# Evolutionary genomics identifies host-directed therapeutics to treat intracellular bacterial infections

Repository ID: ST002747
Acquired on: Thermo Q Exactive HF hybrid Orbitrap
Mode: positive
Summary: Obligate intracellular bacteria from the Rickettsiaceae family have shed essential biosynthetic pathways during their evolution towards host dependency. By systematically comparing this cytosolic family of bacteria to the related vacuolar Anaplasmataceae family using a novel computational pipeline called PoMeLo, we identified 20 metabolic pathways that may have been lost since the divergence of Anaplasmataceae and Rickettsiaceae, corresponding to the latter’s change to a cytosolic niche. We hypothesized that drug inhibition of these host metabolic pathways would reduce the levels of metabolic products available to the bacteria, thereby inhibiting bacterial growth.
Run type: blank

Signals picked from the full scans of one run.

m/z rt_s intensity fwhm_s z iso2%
115.0866 431 6.5e5 3 - -
136.0695 431 1.7e5 2 - -
269.0809 431 1.5e5 3 - -
162.0851 431 1.5e5 3 - -
134.0902 431 1.3e5 4 - -
146.0811 431 8.2e4 8 - -
196.1865 431 6.5e4 3 - -
206.1021 431 6.4e4 17 - -
72.0444 431 5.1e5 11 - -
277.9651 431 1.4e5 30 - -
139.9879 431 6.3e4 29 - -
62.0602 432 9.8e5 2 - -
165.1312 432 4.4e5 4 1 -
119.1116 432 2.6e5 3 - -
196.1611 432 2.2e5 9 - -
121.1242 432 1.4e5 3 - -
122.1304 432 1.3e5 2 - -
214.0333 432 1.1e5 2 - -
147.1207 432 1.9e5 4 - -
196.1187 432 8.8e4 5 - -
139.0502 432 6.8e4 19 - -
64.0159 433 7.9e5 9 1 -
196.1556 433 1.0e5 18 - -
103.0866 433 1.3e5 15 - -
197.1676 433 1.2e5 10 - -
181.9882 433 9.7e4 37 - -
236.1650 433 7.5e4 8 - -
72.0444 434 4.7e5 2 - -
83.0604 435 4.9e5 2 - -
118.0612 435 3.0e5 3 - -
236.9385 435 2.7e5 38 - -
184.9855 435 1.3e5 40 - -
364.2028 436 1.0e5 3 - -
239.1185 436 8.0e4 4 - -
254.1759 436 7.6e4 7 - -
89.0710 436 1.0e6 3 - -
64.0159 437 9.5e5 4 - -
61.0398 437 5.0e5 8 - -
83.0604 437 4.8e5 3 - -
72.0808 437 3.7e5 5 - -
260.9749 437 1.1e5 27 - -
146.9803 437 1.9e5 48 - -
186.9809 437 7.2e4 32 - -
285.0907 438 7.1e4 3 - -
182.9851 438 2.9e5 41 - -
64.0159 439 1.0e6 2 - -
117.1023 439 4.5e5 3 - -
165.0757 439 9.7e4 4 - -
87.0441 439 6.5e4 21 - -
88.0757 439 1.1e6 6 - -
132.1023 439 6.8e5 3 - -
182.1024 439 1.6e5 3 - -
125.1524 439 1.1e5 3 - -
91.0502 439 1.1e5 4 - -
197.1677 439 7.1e4 4 - -
214.1121 440 6.6e4 13 - -
176.0916 441 9.7e4 4 - -
177.1394 441 7.9e4 3 - -
170.0924 441 1.0e5 6 - -
223.0748 442 1.5e5 3 - -
83.0604 442 5.1e5 6 - -
138.0550 443 1.9e5 4 - -
144.0655 443 1.2e5 40 - -
141.0738 443 1.6e5 3 - -
214.0298 443 8.8e4 14 - -
196.1801 444 2.1e5 31 - -
196.1612 444 1.9e5 7 - -
235.1810 444 1.4e5 4 - -
214.0737 444 1.3e5 5 - -
197.1676 444 8.6e4 10 - -
225.1171 445 1.1e5 5 - -
226.1234 445 9.9e5 4 1 -
132.1213 445 9.1e5 3 - -
159.0815 445 7.4e5 6 1 4
214.1228 445 2.8e5 5 - -
75.0998 445 1.1e5 47 - -
180.1180 445 1.0e5 4 - -
253.9650 446 2.2e5 29 - -
208.1128 446 1.9e5 4 1 -
214.1447 446 1.0e5 12 - -
236.9751 446 7.5e4 7 - -
126.0662 446 6.6e4 5 - -
118.0613 446 6.4e4 3 - -
196.2183 446 6.4e4 7 - -
102.1277 446 5.3e5 9 - -
148.1159 446 3.3e5 3 - -
215.1262 446 7.4e4 4 - -
269.0802 447 2.2e5 7 1 -
212.9387 447 1.8e5 28 - -
263.8995 447 1.4e5 20 - -
313.0440 447 9.9e4 6 - -
72.0444 448 7.6e5 8 - -
291.0619 448 1.3e5 6 - -
214.1489 448 9.9e4 5 - -
74.0601 449 3.2e5 41 - -
222.1173 450 1.0e5 5 - -
304.9259 451 1.0e5 24 - -
72.0445 451 7.6e5 4 1 -
167.0898 451 2.3e5 3 - -
167.1074 451 2.2e5 6 - -
